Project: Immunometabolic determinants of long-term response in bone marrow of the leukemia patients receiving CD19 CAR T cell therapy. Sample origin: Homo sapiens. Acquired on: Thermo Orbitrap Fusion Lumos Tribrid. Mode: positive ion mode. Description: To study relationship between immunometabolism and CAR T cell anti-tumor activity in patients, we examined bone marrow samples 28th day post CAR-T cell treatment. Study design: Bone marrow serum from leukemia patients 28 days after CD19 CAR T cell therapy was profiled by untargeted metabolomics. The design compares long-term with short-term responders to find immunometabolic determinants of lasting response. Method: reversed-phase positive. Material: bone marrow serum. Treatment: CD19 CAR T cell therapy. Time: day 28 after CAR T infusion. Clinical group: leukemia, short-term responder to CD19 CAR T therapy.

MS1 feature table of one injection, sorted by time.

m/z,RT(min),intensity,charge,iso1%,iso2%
157.0971,1.49,3.1e6,-,-,-
567.0194,1.49,3.0e6,-,-,-
388.2302,1.49,2.5e6,-,-,-
194.6187,1.49,2.1e6,-,-,-
152.0089,1.49,1.8e6,-,-,-
375.0106,1.49,1.7e6,-,-,-
141.0406,1.49,1.4e6,-,-,-
389.9753,1.49,1.4e6,-,-,-
359.0458,1.49,1.2e6,-,-,-
126.0297,1.49,1.0e6,-,-,-
268.9603,1.49,9.6e5,-,-,-
280.1390,1.50,5.8e6,-,-,-
262.1285,1.50,5.4e6,1,12,-
393.0159,1.50,5.2e6,1,15,-
123.0552,1.50,4.6e6,-,-,-
185.0305,1.50,4.2e6,-,-,-
181.0720,1.50,3.9e6,1,8,-
158.1175,1.50,3.7e6,-,-,-
199.0825,1.50,2.4e6,1,14,-
116.0705,1.50,2.0e6,-,-,-
166.0724,1.50,2.0e6,-,-,-
252.1681,1.50,1.7e6,-,-,-
561.0438,1.50,1.6e6,-,-,-
224.1733,1.50,1.5e6,-,-,-
104.0528,1.50,1.5e6,-,-,-
142.0247,1.50,1.4e6,-,-,-
282.1197,1.50,1.3e6,-,-,-
182.0812,1.50,1.2e6,-,-,-
357.9844,1.50,9.8e5,-,-,-
677.2371,1.50,9.8e5,-,-,-
339.0049,1.50,8.1e5,-,-,-
146.0270,1.50,3.5e6,-,-,-
159.0277,1.50,1.5e6,-,-,-
148.0427,1.50,1.4e6,-,-,-
157.0720,1.50,1.4e6,-,-,-
174.9915,1.50,9.8e5,-,-,-
158.1539,1.50,9.6e5,-,-,-
413.0222,1.50,9.2e5,-,-,-
414.9978,1.50,8.7e5,-,-,-
221.0646,1.50,7.9e5,-,-,-
